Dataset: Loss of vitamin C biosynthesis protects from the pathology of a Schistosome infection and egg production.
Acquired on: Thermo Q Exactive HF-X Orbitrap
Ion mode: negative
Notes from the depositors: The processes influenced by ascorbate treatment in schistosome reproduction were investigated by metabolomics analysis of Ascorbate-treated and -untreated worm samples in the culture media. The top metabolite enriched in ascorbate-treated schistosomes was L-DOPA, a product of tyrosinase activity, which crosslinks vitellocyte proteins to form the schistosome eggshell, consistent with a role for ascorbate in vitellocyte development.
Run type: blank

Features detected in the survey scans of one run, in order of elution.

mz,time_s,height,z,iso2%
127.003,105,5.8e4,-,-
283.178,107,1.2e5,-,-
236.919,107,7.7e4,-,-
119.011,107,7.6e4,-,-
140.986,107,6.2e4,-,-
220.083,107,5.5e4,-,-
88.042,107,4.9e4,-,-
101.080,108,5.8e4,-,-
171.831,109,5.2e5,-,-
116.972,109,2.3e5,-,-
165.041,109,2.3e5,-,-
173.829,109,1.8e5,-,-
136.863,109,1.0e5,-,-
238.911,109,7.0e4,-,-
196.853,109,5.0e4,-,-
169.017,110,2.6e5,-,-
146.966,110,1.7e5,-,-
160.949,110,1.4e5,-,-
302.890,110,1.2e5,-,-
119.947,110,1.0e5,-,-
242.985,110,9.2e4,-,-
128.062,110,9.0e4,-,-
116.959,110,7.0e4,-,-
114.914,110,6.7e4,-,-
222.937,110,6.4e4,-,-
160.868,111,8.2e5,-,-
220.887,111,2.7e5,-,-
246.057,111,2.3e5,-,-
180.952,111,1.5e5,-,-
92.928,111,1.5e5,-,-
162.960,111,1.2e5,-,-
87.047,111,1.2e5,-,-
144.975,111,1.0e5,-,-
84.991,111,8.4e4,-,-
354.022,111,7.3e4,-,-
234.960,111,6.2e4,-,-
253.145,111,5.5e4,-,-
164.863,111,5.4e4,-,-
204.971,112,2.0e5,-,-
220.945,112,2.0e5,-,-
100.986,112,1.7e5,-,-
286.916,112,1.4e5,-,-
139.976,112,1.2e5,-,-
164.978,112,1.1e5,-,-
147.030,112,1.0e5,-,-
270.943,112,8.4e4,-,-
98.967,112,8.4e4,-,-
123.045,112,7.0e4,-,-
96.977,113,4.3e5,-,-
204.913,113,3.8e5,-,-
96.970,113,3.1e5,-,-
270.935,113,1.8e5,-,-
188.939,113,1.4e5,-,-
207.051,113,1.3e5,-,-
137.996,113,1.2e5,-,-
80.012,113,1.1e5,-,-
182.989,113,8.9e4,-,-
196.900,113,8.2e4,-,-
167.054,113,6.6e4,-,-
248.058,115,3.6e5,-,-
109.996,115,3.2e5,-,-
185.028,115,3.0e5,-,-
299.027,115,3.0e5,-,-
254.961,115,2.9e5,-,-
174.955,115,2.5e5,-,-
163.062,115,2.1e5,-,-
217.119,115,1.5e5,-,-
198.966,115,1.5e5,-,-
214.940,115,1.4e5,-,-
155.947,115,1.3e5,-,-
148.989,115,1.2e5,-,-
173.093,115,1.2e5,-,-
183.013,115,8.5e4,-,-
258.921,115,8.0e4,-,-
250.037,115,7.6e4,-,-
196.984,115,5.9e4,-,-
154.947,116,1.3e6,-,-
83.025,116,6.8e5,-,-
196.065,116,4.0e5,-,-
109.942,116,3.1e5,-,-
233.104,116,2.4e5,-,-
123.012,116,2.3e5,-,-
224.013,116,1.6e5,-,-
375.031,116,1.6e5,-,-
206.047,116,1.4e5,-,-
260.880,116,1.2e5,-,-
151.902,116,1.1e5,-,-
355.045,116,1.1e5,-,-
105.019,116,1.0e5,-,-
107.934,116,9.1e4,-,-
240.060,116,6.9e4,-,-
149.947,116,6.7e4,-,-
159.030,116,5.6e4,-,-
176.984,117,1.3e6,-,-
186.974,117,6.4e5,-,-
173.957,117,3.8e5,1,-
90.986,117,2.9e5,-,-
165.041,117,2.8e5,-,-
194.940,117,2.7e5,-,-
136.948,117,2.5e5,-,-
